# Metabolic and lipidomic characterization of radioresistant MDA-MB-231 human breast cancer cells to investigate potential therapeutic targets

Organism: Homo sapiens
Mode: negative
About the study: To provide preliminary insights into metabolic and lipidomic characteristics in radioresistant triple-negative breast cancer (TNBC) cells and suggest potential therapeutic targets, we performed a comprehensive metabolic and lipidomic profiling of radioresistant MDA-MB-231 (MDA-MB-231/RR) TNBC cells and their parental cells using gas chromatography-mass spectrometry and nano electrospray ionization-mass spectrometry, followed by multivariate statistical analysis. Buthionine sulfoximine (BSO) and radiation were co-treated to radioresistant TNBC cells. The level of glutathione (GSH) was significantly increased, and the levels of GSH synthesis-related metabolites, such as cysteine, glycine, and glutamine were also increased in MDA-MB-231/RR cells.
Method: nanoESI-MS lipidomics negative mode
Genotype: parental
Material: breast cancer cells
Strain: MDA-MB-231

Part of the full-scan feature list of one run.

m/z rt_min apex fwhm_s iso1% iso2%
563.2 0.02 1.4e4 2 - -
760.4 0.03 7.8e3 1 - -
560.8 0.03 5.9e3 8 - -
785.1 0.04 6.2e3 1 - -
885.5 0.05 9.4e3 3 - -
562.6 0.05 1.3e4 3 - -
586.5 0.05 6.3e3 7 - -
534.8 0.05 7.3e3 3 - -
761.4 0.06 6.0e3 5 - -
584.2 0.06 7.2e3 2 - -
610.7 0.06 6.1e3 3 - -
565.3 0.07 7.5e3 1 - -
760.7 0.08 8.4e3 5 - -
561.8 0.08 6.4e3 10 - -
584.9 0.08 1.2e4 3 - -
535.8 0.08 6.0e3 8 - -
596.1 0.08 5.9e3 3 - -
565.0 0.08 1.1e4 12 - -
807.5 0.08 6.9e3 8 75 -
786.1 0.09 1.4e4 7 - -
584.0 0.09 6.1e3 4 - -
594.2 0.09 1.1e4 8 - -
561.2 0.09 7.1e3 3 - -
616.1 0.09 6.3e3 10 - -
578.1 0.09 5.9e3 3 - -
786.6 0.09 9.7e3 2 - -
558.9 0.09 5.7e3 10 - -
718.6 0.10 5.6e3 7 - -
788.0 0.10 9.9e3 10 - -
562.2 0.11 9.4e3 10 - -
564.9 0.11 8.5e3 3 - -
568.2 0.11 6.1e3 4 - -
561.9 0.11 7.2e3 11 - -
887.6 0.11 6.5e3 5 - -
534.9 0.11 7.7e3 5 - -
585.1 0.11 1.1e4 2 - -
785.3 0.11 7.9e3 5 - -
863.6 0.11 6.1e3 4 63 -
594.2 0.12 9.7e3 1 - -
885.6 0.12 9.7e3 3 - -
616.2 0.12 5.6e3 1 - -
586.9 0.12 7.8e3 9 - -
578.4 0.12 5.8e3 2 - -
596.2 0.12 6.4e3 9 - -
578.1 0.12 5.6e3 18 - -
536.0 0.12 6.4e3 14 - -
608.7 0.13 5.8e3 6 - -
760.0 0.13 8.4e3 8 - -
536.2 0.13 7.2e3 16 - -
595.2 0.13 6.4e3 9 - -
584.2 0.14 8.0e3 3 - -
537.2 0.14 1.1e4 1 - -
785.8 0.14 1.1e4 2 - -
885.7 0.14 8.8e3 1 - -
566.1 0.14 7.6e3 11 48 -
539.2 0.14 5.7e3 5 - -
594.2 0.14 1.1e4 6 - -
788.1 0.15 7.6e3 3 - -
561.2 0.15 6.7e3 17 - -
561.4 0.15 6.3e3 6 - -
886.7 0.15 6.0e3 4 - -
567.1 0.15 7.1e3 2 - -
582.3 0.15 6.3e3 8 - -
747.6 0.15 6.1e3 7 68 -
596.1 0.15 5.9e3 3 - -
885.5 0.16 9.5e3 5 - -
534.6 0.16 5.8e3 2 - -
585.1 0.16 1.0e4 3 - -
536.4 0.16 8.8e3 11 - -
887.6 0.16 6.8e3 8 - -
611.0 0.16 6.1e3 6 - -
511.1 0.17 5.6e3 6 - -
560.8 0.17 5.9e3 10 - -
760.5 0.17 8.4e3 5 - -
616.0 0.17 6.2e3 9 - -
609.1 0.18 5.8e3 4 - -
564.0 0.18 1.0e4 2 - -
578.0 0.18 7.3e3 5 - -
582.9 0.18 5.7e3 8 - -
788.4 0.18 1.0e4 5 - -
562.5 0.18 9.1e3 3 - -
787.2 0.18 8.1e3 13 - -
583.0 0.18 5.9e3 8 - -
568.3 0.18 6.0e3 6 - -
785.6 0.18 9.4e3 2 - -
535.3 0.19 9.2e3 2 - -
786.2 0.19 1.2e4 7 - -
585.8 0.19 6.3e3 9 - -
835.6 0.19 5.8e3 5 - -
568.2 0.19 6.9e3 5 - -
565.9 0.19 6.5e3 4 - -
595.3 0.20 5.7e3 7 - -
788.4 0.20 9.6e3 5 - -
584.5 0.20 9.1e3 3 - -
885.6 0.20 9.3e3 4 62 -
785.9 0.21 1.3e4 4 - -
761.4 0.21 6.2e3 10 - -
562.3 0.21 7.2e3 2 - -
594.2 0.21 1.1e4 9 - -
760.6 0.21 5.7e3 1 - -
608.9 0.22 5.7e3 5 - -
586.9 0.22 7.0e3 13 - -
789.3 0.22 6.6e3 15 - -
563.1 0.22 1.7e4 5 - -
786.0 0.22 1.2e4 1 - -
537.0 0.23 1.2e4 12 - -
585.9 0.23 7.6e3 10 - -
566.2 0.23 9.0e3 6 42 -
785.3 0.23 8.3e3 2 - -
788.7 0.23 8.8e3 2 47 -
536.7 0.23 8.3e3 1 - -
885.6 0.23 8.2e3 2 - -
785.5 0.24 8.7e3 7 - -
612.2 0.24 5.9e3 10 - -
593.9 0.25 9.1e3 1 - -
565.3 0.25 8.6e3 3 - -
584.4 0.25 8.4e3 1 - -
584.8 0.25 1.1e4 12 - -
537.0 0.26 1.2e4 6 40 -
564.2 0.26 1.0e4 14 - -
565.1 0.26 1.0e4 8 - -
563.7 0.27 6.4e3 1 - -
759.7 0.27 6.0e3 3 - -
535.5 0.27 6.5e3 3 - -
534.8 0.27 6.7e3 5 - -
616.1 0.27 6.1e3 9 - -
583.9 0.27 6.0e3 4 - -
788.4 0.27 1.1e4 9 47 -
885.5 0.27 9.1e3 4 - -
747.6 0.27 6.1e3 9 - -
563.0 0.28 1.4e4 3 - -
760.4 0.28 8.2e3 3 - -
887.6 0.28 6.7e3 8 - -
568.1 0.28 6.3e3 9 - -
585.1 0.29 1.0e4 6 55 -
587.1 0.29 6.9e3 6 56 -
786.3 0.29 1.1e4 11 - -
788.0 0.29 8.1e3 6 - -
561.9 0.29 6.4e3 8 - -
595.1 0.29 6.9e3 8 - -
564.6 0.29 7.6e3 3 - -
593.9 0.30 8.6e3 2 - -
835.5 0.30 5.7e3 6 - -
610.3 0.30 6.5e3 23 - -
565.1 0.30 9.8e3 4 - -
564.6 0.30 8.0e3 3 - -
562.1 0.30 6.9e3 9 - -
835.7 0.30 5.8e3 2 - -
788.6 0.30 8.8e3 2 - -
887.6 0.30 6.9e3 3 - -
535.1 0.31 9.0e3 10 - -
596.3 0.31 6.0e3 3 - -
565.1 0.32 1.0e4 9 - -
563.1 0.32 1.6e4 8 - -
807.7 0.32 6.6e3 4 63 -
885.6 0.32 9.8e3 5 49 -
584.9 0.32 1.2e4 10 - -
536.3 0.33 5.6e3 1 - -
760.2 0.33 8.4e3 3 - -
537.0 0.33 1.2e4 7 37 -
586.9 0.33 7.2e3 7 - -
559.0 0.33 6.2e3 10 - -
786.0 0.33 1.1e4 10 - -
616.2 0.33 5.7e3 4 - -
564.1 0.34 1.0e4 13 - -
565.9 0.34 6.6e3 5 - -
536.2 0.34 7.4e3 13 - -
537.3 0.34 9.7e3 1 - -
564.7 0.34 9.1e3 4 - -
561.1 0.34 7.9e3 14 - -
887.6 0.35 5.8e3 3 - -
863.6 0.35 5.6e3 3 - -
596.2 0.35 5.7e3 9 - -
718.6 0.35 6.0e3 4 - -
586.9 0.36 6.8e3 3 59 -
562.7 0.36 1.2e4 1 - -
584.6 0.36 9.5e3 2 - -
535.1 0.37 8.4e3 6 - -
787.3 0.37 7.1e3 15 - -
568.2 0.37 6.3e3 10 - -
785.9 0.37 1.1e4 10 - -
594.1 0.37 1.1e4 3 48 -
564.5 0.37 8.6e3 1 - -
760.0 0.37 7.7e3 5 - -
562.0 0.38 8.2e3 10 - -
608.2 0.38 6.1e3 1 - -
593.6 0.38 5.8e3 2 - -
565.2 0.38 8.3e3 1 - -
761.4 0.38 6.0e3 8 - -
578.0 0.38 7.0e3 6 36 -
584.2 0.38 6.7e3 5 - -
535.1 0.39 8.7e3 4 - -
561.1 0.39 6.3e3 7 - -
615.9 0.39 5.7e3 9 - -
587.0 0.39 6.7e3 2 57 -
558.9 0.40 5.7e3 6 - -
885.6 0.40 8.4e3 4 67 -
566.2 0.40 7.0e3 8 - -
747.6 0.40 7.5e3 3 - -
785.3 0.40 7.5e3 5 - -
594.4 0.41 9.3e3 3 - -
595.1 0.41 6.2e3 17 - -
786.3 0.41 1.1e4 12 - -
787.9 0.41 8.4e3 10 - -
586.1 0.41 7.2e3 11 - -
592.1 0.41 5.7e3 4 - -
562.2 0.41 1.0e4 12 - -
535.3 0.41 9.2e3 1 - -
563.0 0.41 1.4e4 3 - -
609.0 0.41 5.7e3 5 - -
788.2 0.42 9.8e3 10 - -
610.6 0.42 7.0e3 14 - -
586.6 0.42 6.6e3 7 - -
807.4 0.42 6.1e3 10 - -
565.0 0.42 1.0e4 7 - -
887.7 0.43 6.0e3 2 - -
594.1 0.43 1.2e4 7 - -
537.0 0.44 1.2e4 10 - -
608.7 0.44 6.0e3 16 - -
785.2 0.44 5.9e3 4 - -
887.6 0.44 7.0e3 8 - -
747.5 0.44 6.2e3 4 - -
568.2 0.44 6.0e3 3 50 -
785.5 0.44 8.9e3 2 - -
760.4 0.44 8.6e3 10 - -
584.4 0.44 8.6e3 4 - -
565.9 0.44 7.2e3 6 - -
564.1 0.45 1.1e4 12 - -
536.4 0.45 5.6e3 2 - -
760.0 0.45 7.6e3 3 - -
616.0 0.45 6.5e3 8 - -
807.8 0.45 6.1e3 8 - -
564.4 0.45 1.0e4 5 - -
786.8 0.45 9.0e3 10 - -
787.5 0.45 6.4e3 5 - -
886.7 0.45 6.1e3 2 - -
563.7 0.45 7.0e3 1 - -
585.0 0.46 1.1e4 11 - -
561.0 0.46 6.8e3 11 - -
835.5 0.46 5.7e3 6 70 -
887.7 0.46 6.6e3 2 - -
586.9 0.46 6.6e3 6 - -
759.5 0.46 6.1e3 9 - -
561.8 0.47 6.8e3 14 - -
807.6 0.47 6.0e3 18 71 -
596.1 0.47 5.7e3 5 - -
584.3 0.47 8.6e3 10 - -
535.2 0.48 8.7e3 4 - -
863.6 0.48 7.3e3 9 - -
608.3 0.48 6.0e3 6 - -
786.1 0.48 1.1e4 1 - -
584.7 0.48 9.4e3 2 - -
760.0 0.48 7.1e3 3 - -
761.0 0.49 6.2e3 4 - -
788.9 0.49 5.8e3 4 - -
594.2 0.50 1.2e4 5 - -
610.2 0.50 6.6e3 4 - -
559.1 0.50 6.1e3 5 - -
718.6 0.50 5.8e3 1 74 -
785.7 0.50 1.0e4 7 - -
747.6 0.51 5.8e3 2 - -
787.4 0.51 6.3e3 3 - -
835.6 0.51 5.7e3 3 - -
887.6 0.51 7.4e3 3 - -
584.6 0.51 1.0e4 9 - -
565.0 0.51 9.9e3 6 - -
535.3 0.52 8.1e3 2 - -
586.9 0.52 7.4e3 8 - -
534.9 0.52 7.2e3 7 - -
563.3 0.52 1.3e4 1 - -
536.2 0.52 6.4e3 11 - -
568.2 0.52 5.8e3 6 - -
537.1 0.52 1.2e4 7 38 -
787.0 0.52 8.7e3 12 - -
886.6 0.52 5.9e3 1 - -
747.6 0.53 6.9e3 9 - -
835.5 0.53 6.1e3 2 - -
585.1 0.53 1.2e4 7 - -
785.3 0.53 7.1e3 5 - -
718.6 0.53 5.8e3 5 - -
885.6 0.53 1.1e4 9 - -
594.2 0.53 1.1e4 6 - -
585.8 0.53 7.5e3 5 - -
585.7 0.53 5.7e3 5 - -
566.3 0.54 6.8e3 3 - -
564.2 0.54 1.1e4 8 - -
563.9 0.54 1.1e4 4 - -
608.2 0.54 5.8e3 13 - -
886.6 0.54 5.8e3 3 - -
788.1 0.54 9.8e3 4 - -
563.4 0.55 1.2e4 1 - -
787.3 0.55 7.1e3 7 - -
616.1 0.55 6.1e3 7 - -
535.1 0.55 9.5e3 7 - -
562.2 0.55 7.3e3 9 - -
608.4 0.56 6.3e3 11 - -
536.0 0.56 5.9e3 5 - -
587.2 0.56 6.5e3 4 - -
786.1 0.56 1.2e4 11 - -
566.2 0.56 8.9e3 10 - -
565.0 0.56 1.1e4 7 - -
759.8 0.56 7.2e3 4 - -
760.5 0.57 8.1e3 8 - -
587.0 0.57 8.0e3 9 - -
788.6 0.57 1.0e4 5 - -
559.0 0.57 6.3e3 8 - -
565.8 0.57 6.2e3 3 - -
887.6 0.57 6.2e3 2 59 -
608.9 0.57 6.0e3 10 - -
536.4 0.57 7.6e3 7 - -
610.8 0.58 5.7e3 6 - -
616.0 0.58 5.7e3 4 - -
582.3 0.58 5.7e3 7 - -
887.6 0.58 6.0e3 2 - -
563.0 0.58 1.5e4 11 - -
564.5 0.59 9.0e3 3 - -
585.2 0.59 9.8e3 3 - -
566.1 0.59 6.4e3 2 - -
760.1 0.59 8.8e3 5 - -
789.5 0.59 6.0e3 6 - -
718.6 0.59 5.7e3 5 58 -
835.6 0.60 6.4e3 5 58 -
786.2 0.60 1.3e4 8 - -
535.5 0.60 7.5e3 2 - -
594.2 0.60 1.1e4 4 - -
788.4 0.60 1.0e4 13 - -
885.5 0.60 9.0e3 3 75 -
610.5 0.60 5.8e3 9 - -
807.9 0.60 6.5e3 10 - -
537.1 0.61 1.3e4 4 36 28
559.1 0.61 6.0e3 5 - -
584.9 0.61 1.1e4 7 - -
596.2 0.61 7.0e3 11 58 -
787.6 0.61 5.8e3 3 - -
611.0 0.61 5.6e3 13 - -
578.0 0.61 5.8e3 4 - -
863.6 0.61 7.2e3 5 - -
586.3 0.61 5.7e3 4 - -
787.0 0.62 7.2e3 4 - -
534.7 0.62 7.1e3 3 - -
788.5 0.62 9.6e3 3 - -
568.2 0.62 6.6e3 7 - -
586.2 0.62 6.3e3 7 - -
787.8 0.62 6.8e3 2 - -
808.2 0.62 5.9e3 11 67 -
564.9 0.63 1.0e4 2 55 -
885.6 0.63 9.0e3 5 - -
785.4 0.63 8.0e3 3 - -
587.1 0.63 6.8e3 3 - -
562.2 0.63 5.7e3 2 - -
537.2 0.63 1.1e4 3 - -
536.5 0.63 7.0e3 2 - -
564.1 0.63 1.0e4 2 - -
887.6 0.63 7.9e3 3 - -
761.1 0.63 6.1e3 7 - -
616.1 0.63 5.9e3 5 57 -
563.1 0.63 1.4e4 4 - -
610.2 0.63 6.7e3 3 - -
787.3 0.64 7.3e3 3 - -
584.0 0.64 6.4e3 3 - -
562.3 0.64 6.1e3 1 - -
788.2 0.64 8.1e3 2 - -
566.4 0.64 7.1e3 4 - -
807.7 0.64 6.9e3 4 59 -
835.6 0.64 6.3e3 2 - -
564.4 0.64 9.2e3 3 - -
561.1 0.64 7.1e3 10 - -
584.5 0.65 8.6e3 1 56 -
585.3 0.65 7.5e3 1 - -
610.3 0.65 5.7e3 1 - -
786.8 0.65 9.2e3 7 - -
536.7 0.65 8.2e3 1 - -
887.7 0.65 6.0e3 1 41 -
616.2 0.65 5.9e3 2 - -
563.2 0.65 1.3e4 2 - -
585.0 0.65 9.9e3 0 - -
565.2 0.65 9.1e3 5 - -
535.2 0.65 7.8e3 1 - -
566.1 0.65 7.2e3 3 - -
747.7 0.65 6.3e3 2 53 -
759.6 0.65 6.2e3 1 - -
561.4 0.83 6.0e3 9 - -
536.2 0.83 5.9e3 3 - -
788.2 0.84 8.5e3 8 - -
563.7 0.84 7.0e3 4 - -
785.7 0.84 8.4e3 3 - -
594.0 0.84 8.4e3 3 - -
885.5 0.84 7.4e3 5 57 -
759.7 0.84 6.4e3 4 - -
760.5 0.84 7.1e3 6 53 -
565.9 0.85 5.9e3 4 - -
584.0 0.85 5.6e3 7 - -
786.0 0.85 9.6e3 4 61 -
535.6 0.85 6.8e3 2 - -
786.4 0.85 9.3e3 4 - -
585.4 0.85 6.9e3 4 - -
564.3 0.85 8.3e3 1 - -
561.8 0.85 6.4e3 10 - -
566.4 0.85 6.3e3 2 - -
584.3 0.85 8.6e3 14 - -
